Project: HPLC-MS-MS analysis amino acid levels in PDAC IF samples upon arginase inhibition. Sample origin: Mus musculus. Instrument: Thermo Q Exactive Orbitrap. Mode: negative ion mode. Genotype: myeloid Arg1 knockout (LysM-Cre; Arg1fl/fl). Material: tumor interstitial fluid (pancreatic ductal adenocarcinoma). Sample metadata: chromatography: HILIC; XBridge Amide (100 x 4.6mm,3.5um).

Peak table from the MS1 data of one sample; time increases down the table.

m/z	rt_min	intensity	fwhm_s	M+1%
138.432	11.92	3.5e4	34	-
148.033	11.92	3.1e4	21	-
123.027	11.92	1.7e4	18	-
229.059	11.92	1.7e4	33	-
258.118	11.92	1.4e4	30	-
149.045	11.92	1.2e4	16	-
96.960	11.95	1.6e4	30	-
124.008	11.95	1.1e4	19	-
74.025	11.97	5.7e5	6	-
117.019	11.97	3.7e5	237	-
138.138	11.97	1.2e5	22	-
132.086	11.97	7.7e4	34	-
133.009	11.97	3.3e4	39	-
229.012	11.97	2.0e4	19	-
60.030	11.97	1.1e4	79	-
119.039	12.00	2.1e4	12	-
88.012	12.00	1.7e4	18	-
190.036	12.00	1.5e4	34	-
403.307	12.00	1.4e4	31	-
322.155	12.00	1.3e4	13	-
138.089	12.02	2.3e5	19	-
89.035	12.02	6.3e4	10	-
209.030	12.02	5.3e4	105	-
227.202	12.02	2.6e4	128	-
61.990	12.02	1.8e4	6	-
141.036	12.02	1.5e4	15	-
135.030	12.05	8.0e4	19	-
60.020	12.05	3.1e4	15	-
163.025	12.05	3.1e4	52	-
307.151	12.05	2.4e4	33	-
147.102	12.05	2.3e4	26	-
213.086	12.05	1.6e4	13	-
83.014	12.05	1.5e4	38	-
304.188	12.05	1.4e4	18	-
398.031	12.05	1.3e4	12	-
85.005	12.05	1.3e4	21	-
227.101	12.07	6.9e4	31	-
145.092	12.07	4.9e4	13	-
219.089	12.07	3.0e4	25	-
156.078	12.07	2.0e4	18	-
247.037	12.07	1.9e4	34	-
140.986	12.07	1.8e4	12	-
165.089	12.07	1.6e4	25	-
174.041	12.07	1.6e4	46	-
371.105	12.07	1.4e4	55	-
132.080	12.07	1.3e4	10	-
115.051	12.07	1.3e4	9	-
88.850	12.10	7.0e4	7	-
137.756	12.10	5.5e4	13	-
235.115	12.10	2.6e4	27	-
193.024	12.10	1.5e4	10	-
183.104	12.10	1.4e4	21	-
87.009	12.12	3.7e5	25	-
138.080	12.12	2.6e4	10	-
241.071	12.12	1.8e4	31	-
292.946	12.12	1.3e4	18	-
133.056	12.12	1.2e4	57	-
152.109	12.14	1.3e5	30	-
145.104	12.14	5.4e4	27	-
255.107	12.14	4.1e4	31	-
265.116	12.14	3.9e4	28	-
319.064	12.14	2.9e4	22	-
203.057	12.14	2.3e4	46	-
75.028	12.14	1.5e4	83	-
146.095	12.17	4.4e4	27	-
271.081	12.17	3.9e4	33	-
152.115	12.17	3.7e4	27	-
249.100	12.17	1.8e4	18	-
231.063	12.17	1.7e4	27	-
89.201	12.20	8.6e4	6	-
209.081	12.20	3.2e4	34	-
185.118	12.20	1.8e4	101	-
145.108	12.20	1.3e4	12	-
211.078	12.20	1.3e4	9	-
145.093	12.22	5.0e4	19	-
125.900	12.22	4.5e4	34	-
281.090	12.22	4.2e4	33	-
241.086	12.22	3.3e4	19	-
132.955	12.22	2.1e4	18	-
121.014	12.22	1.9e4	19	-
173.097	12.22	1.8e4	16	-
141.036	12.22	1.4e4	25	-
247.166	12.22	1.4e4	10	-
74.025	12.24	5.5e5	22	-
159.114	12.24	2.0e5	24	9
182.109	12.24	8.4e4	27	-
89.034	12.24	6.6e4	15	-
243.075	12.24	6.6e4	30	-
133.009	12.24	3.0e4	72	-
251.089	12.24	2.9e4	33	-
182.116	12.24	2.2e4	40	-
238.892	12.24	1.6e4	12	-
327.077	12.24	1.5e4	13	-
303.087	12.24	1.4e4	6	-
141.026	12.24	1.3e4	18	-
141.012	12.27	5.3e4	47	-
145.103	12.27	4.9e4	33	-
122.025	12.27	4.9e4	75	-
139.100	12.27	2.0e4	19	-
156.030	12.27	1.5e4	10	-
87.020	12.27	1.3e4	38	-
200.986	12.27	1.2e4	12	-
130.051	12.32	1.2e5	108	-
136.101	12.32	1.8e4	39	-
138.056	12.32	1.5e4	47	-
127.999	12.32	1.2e4	6	-
173.118	12.32	1.2e4	26	-
119.038	12.34	1.9e4	59	-
130.092	12.34	1.7e4	15	-
137.024	12.37	3.6e4	36	-
61.020	12.39	3.2e4	9	-
269.249	12.39	1.9e4	89	-
61.990	12.39	1.6e4	34	-
108.029	12.39	1.4e4	26	-
418.018	12.39	1.4e4	22	-
125.900	12.42	3.4e4	50	-
270.935	12.42	2.0e4	31	-
113.036	12.42	1.5e4	87	-
403.307	12.42	1.2e4	11	-
141.193	12.42	1.2e4	18	-
277.181	12.44	1.3e4	70	-
159.030	12.44	1.1e4	11	-
98.972	12.47	4.2e5	9	-
127.001	12.47	1.4e5	73	-
142.999	12.47	8.4e4	11	-
141.011	12.47	5.2e4	53	-
135.030	12.47	5.1e4	15	-
198.975	12.47	1.8e4	26	-
259.022	12.47	1.6e4	16	-
227.990	12.47	1.5e4	21	-
140.998	12.47	1.4e4	96	-
243.098	12.47	1.2e4	21	-
96.922	12.49	1.8e4	31	-
140.986	12.52	2.7e4	24	-
323.146	12.52	1.9e4	27	-
85.005	12.52	1.3e4	12	-
135.030	12.54	5.1e4	14	-
114.936	12.54	4.6e4	29	-
285.271	12.54	1.6e4	51	-
116.076	12.54	1.3e4	31	-
267.091	12.54	1.1e4	15	-
89.040	12.54	1.1e4	12	-
191.108	12.54	1.1e4	14	-
156.984	12.57	2.7e4	75	-
226.012	12.57	1.6e4	33	-
223.997	12.57	1.3e4	47	-
121.030	12.59	5.5e5	9	-
74.033	12.59	1.5e4	62	-
122.000	12.59	1.2e4	20	-
138.050	12.62	1.4e4	24	-
99.020	12.62	1.4e4	69	-
89.022	12.64	1.8e5	17	-
89.200	12.67	4.2e4	15	-
98.972	12.69	5.4e5	9	-
92.035	12.69	9.4e4	15	-
60.020	12.69	2.5e4	17	-
130.092	12.69	2.0e4	38	-
74.025	12.72	5.5e5	11	-
130.051	12.72	1.1e5	14	-
140.986	12.72	1.9e4	17	-
133.020	12.72	1.7e4	9	-
175.953	12.72	1.5e4	75	-
151.051	12.72	1.3e4	36	-
237.989	12.72	1.3e4	17	-
125.001	12.72	1.2e4	15	-
98.967	12.74	4.2e5	14	-
142.999	12.74	7.6e4	29	-
119.031	12.74	2.4e4	162	-
202.987	12.74	2.1e4	57	-
259.022	12.74	1.3e4	24	-
162.049	12.74	1.2e4	12	-
111.020	12.77	4.6e5	44	-
135.030	12.77	3.5e4	18	-
236.916	12.77	3.4e4	17	-
88.634	12.77	2.5e4	9	-
200.986	12.77	2.2e4	23	-
290.904	12.77	1.6e4	79	-
150.002	12.77	1.2e4	40	-
96.009	12.77	1.2e4	26	-
89.047	12.79	1.0e5	15	-
89.034	12.79	4.9e4	6	-
238.911	12.79	2.6e4	12	-
294.942	12.79	2.4e4	23	-
296.937	12.79	2.3e4	23	-
141.063	12.79	2.0e4	21	-
157.062	12.79	1.6e4	35	-
177.949	12.79	1.6e4	20	-
241.217	12.79	1.5e4	76	-
312.898	12.79	1.3e4	15	-
120.057	12.79	1.2e4	20	-
260.952	12.82	1.9e4	23	-
89.015	12.84	5.1e4	12	-
89.035	12.84	4.9e4	18	-
89.044	12.84	4.4e4	18	-
100.969	12.84	1.9e4	39	-
126.020	12.84	1.1e4	20	-
74.025	12.92	5.0e5	8	-
114.936	12.92	3.7e4	21	-
258.957	12.92	1.7e4	43	-
112.052	12.95	4.9e5	15	-
92.035	12.95	9.7e4	17	-
146.966	12.95	8.2e4	87	-
233.924	12.95	1.4e4	25	-
254.015	12.97	2.7e4	79	-
241.030	12.97	2.1e4	108	-
173.130	12.97	1.8e4	27	-
236.005	12.97	1.4e4	20	-
148.033	12.97	1.4e4	133	-
140.986	13.02	2.3e4	14	-
222.098	13.05	2.0e4	48	-
228.000	13.05	1.8e4	60	-
278.929	13.05	1.6e4	56	-
203.023	13.05	1.4e4	54	-
108.029	13.05	1.2e4	32	-
112.052	13.07	4.4e5	20	-
311.169	13.07	1.7e4	60	-
398.032	13.07	1.3e4	59	-
95.980	13.07	1.1e4	47	-
185.046	13.10	1.3e4	26	-
116.076	13.10	1.1e4	17	-
233.978	13.13	1.8e4	67	-
133.019	13.13	1.3e4	8	-
270.898	13.13	1.2e4	18	-
92.034	13.15	1.0e5	8	-
154.995	13.15	1.7e4	58	-
145.062	13.15	1.4e4	82	-
131.054	13.15	1.2e4	11	-
270.935	13.15	1.2e4	29	-
89.002	13.18	9.8e4	8	-
371.006	13.18	1.5e4	41	-
121.029	13.20	6.6e5	12	-
98.967	13.20	4.0e5	29	-
119.039	13.20	2.5e4	85	-
278.986	13.20	1.5e4	15	-
294.028	13.20	1.2e4	28	-
115.021	13.20	1.2e4	32	-
257.114	13.20	1.2e4	11	-
74.025	13.23	4.9e5	18	-
75.009	13.23	3.8e5	190	-
89.047	13.23	1.1e5	15	-
88.937	13.23	2.7e4	6	-
89.201	13.23	1.7e4	9	-
92.034	13.28	1.1e5	11	-
89.002	13.28	1.1e5	11	-
89.044	13.28	3.6e4	12	-
89.048	13.31	6.9e4	12	-
114.936	13.31	4.1e4	17	-
121.030	13.33	6.4e5	12	-
130.051	13.33	1.3e5	43	-
111.020	13.36	4.8e5	15	-
89.034	13.36	6.0e4	9	-
141.011	13.36	4.9e4	61	-
135.945	13.36	1.3e4	17	-
74.025	13.38	4.8e5	58	-
142.999	13.38	4.8e4	22	-
398.032	13.38	1.6e4	66	-
194.956	13.38	1.3e4	69	-
149.047	13.38	1.3e4	18	-
244.961	13.38	1.2e4	34	-
98.967	13.41	3.9e5	8	-
88.849	13.41	8.0e4	6	-
89.201	13.41	5.8e4	8	-
105.960	13.41	1.5e4	62	-
227.990	13.41	1.3e4	47	-
199.134	13.41	1.2e4	38	-
268.779	13.43	5.3e4	49	-
125.900	13.43	3.8e4	31	-
89.417	13.43	3.2e4	17	-
89.048	13.46	1.1e5	18	-
89.003	13.46	7.8e4	15	-
78.919	13.46	1.6e4	86	-
272.775	13.46	1.5e4	49	-
125.001	13.46	1.2e4	23	-
87.009	13.48	4.8e5	20	-
135.030	13.48	3.2e4	21	-
159.086	13.48	1.3e4	17	-
103.040	13.51	5.1e5	9	-
75.009	13.51	3.9e5	9	-
92.035	13.51	1.2e5	14	-
114.936	13.51	3.5e4	8	-
156.984	13.53	2.6e4	52	-
121.013	13.53	2.3e4	99	-
141.063	13.53	1.7e4	20	-
121.029	13.56	6.6e5	9	-
89.015	13.56	4.9e4	25	-
119.031	13.56	2.4e4	20	-
174.962	13.56	1.2e4	12	-
89.035	13.59	5.5e4	15	-
270.778	13.59	4.6e4	82	-
137.105	13.61	5.1e5	23	-
111.020	13.61	5.0e5	15	-
125.900	13.61	3.8e4	14	-
155.008	13.61	1.5e4	12	-
108.029	13.61	1.4e4	78	-
156.030	13.61	1.4e4	38	-
272.883	13.61	1.1e4	11	-
92.035	13.64	1.2e5	12	-
279.997	13.64	1.7e4	46	-
285.271	13.64	1.3e4	15	-
355.978	13.66	1.8e4	32	-
87.020	13.66	1.5e4	44	-
95.980	13.66	1.4e4	6	-
332.951	13.66	1.3e4	72	-
329.959	13.66	1.3e4	12	-
182.837	13.66	1.3e4	37	-
142.999	13.69	4.6e4	14	-
117.929	13.69	1.5e4	45	-
103.040	13.71	5.2e5	11	-
89.047	13.71	1.1e5	6	-
114.936	13.71	3.6e4	23	-
320.997	13.71	1.6e4	60	-
195.906	13.71	1.5e4	45	-
278.000	13.74	1.1e5	58	-
320.048	13.74	4.3e4	52	-
155.008	13.74	1.9e4	60	-
276.932	13.74	1.4e4	12	-
257.114	13.74	1.1e4	60	-
194.955	13.77	1.4e4	11	-
135.945	13.77	1.2e4	11	-
111.020	13.79	4.6e5	8	-
130.083	13.82	1.4e4	38	-
159.086	13.82	1.3e4	29	-
86.025	13.84	1.2e4	40	-
189.077	13.87	1.2e4	29	-
89.022	13.89	2.7e5	35	-
125.900	13.92	3.8e4	17	-
115.021	13.92	1.7e4	55	-
154.062	13.92	1.3e4	40	-
89.418	13.97	2.6e4	11	-
187.134	13.97	1.2e4	106	-
92.035	14.00	1.6e5	14	-
83.051	14.00	1.3e4	23	-
124.999	14.00	1.3e4	46	-
150.056	14.02	1.2e4	17	-
89.002	14.05	1.3e5	23	-
60.020	14.05	2.7e4	32	-
87.009	14.07	6.7e5	35	-
75.009	14.07	4.7e5	20	-
89.047	14.07	9.9e4	12	-
89.417	14.07	3.2e4	20	-
88.635	14.07	3.2e4	12	-
135.030	14.07	2.2e4	54	-
213.004	14.07	1.6e4	29	-
120.057	14.07	1.4e4	58	-
133.041	14.07	1.3e4	26	-
95.980	14.07	1.2e4	41	-
175.953	14.07	1.2e4	15	-
163.040	14.07	1.2e4	55	-
174.041	14.07	1.1e4	32	-
111.020	14.10	4.9e5	18	-
92.035	14.10	1.6e5	6	-
89.015	14.10	6.6e4	45	-
89.010	14.10	1.2e4	22	-
125.900	14.13	5.3e4	22	-
144.030	14.13	1.5e4	98	-
89.009	14.13	1.4e4	43	-
127.077	14.13	1.2e4	32	-
85.005	14.13	1.2e4	78	-
75.009	14.15	4.8e5	5	-
141.012	14.15	4.8e4	69	-
119.030	14.15	3.2e4	28	-
156.985	14.15	3.0e4	51	-
113.061	14.15	1.4e4	65	-
166.051	14.15	1.1e4	14	-
103.040	14.18	6.3e5	28	-
127.001	14.18	1.1e5	32	-
130.082	14.18	1.8e4	104	-
101.036	14.18	1.6e4	63	-
218.111	14.18	1.6e4	98	-
185.046	14.18	1.4e4	60	-
227.990	14.18	1.4e4	38	-
298.949	14.18	1.2e4	60	-
294.942	14.18	1.2e4	23	-
88.850	14.20	9.7e4	9	-
89.201	14.20	7.4e4	15	-
89.053	14.20	3.3e4	11	-
121.014	14.20	1.9e4	35	-
109.029	14.20	1.3e4	32	-
129.056	14.23	3.7e5	192	-
82.041	14.23	1.7e4	86	-
116.043	14.23	1.1e4	9	-
89.003	14.25	1.0e5	18	-
294.028	14.25	1.7e4	25	-
89.082	14.25	1.4e4	26	-
96.009	14.25	1.2e4	42	-
311.169	14.25	1.1e4	15	-
89.028	14.28	2.3e5	25	-
135.031	14.28	2.5e4	35	-
90.027	14.28	1.7e4	25	-
103.040	14.31	5.7e5	15	-
136.101	14.31	1.4e4	11	-
329.959	14.33	1.7e4	26	-
130.082	14.33	1.6e4	23	-
279.000	14.33	1.4e4	9	-
88.937	14.36	2.9e4	32	-
150.002	14.38	1.9e4	29	-
154.051	14.38	1.3e4	23	-
314.930	14.38	1.2e4	23	-
198.976	14.41	2.1e4	29	-
149.024	14.41	1.3e4	25	-
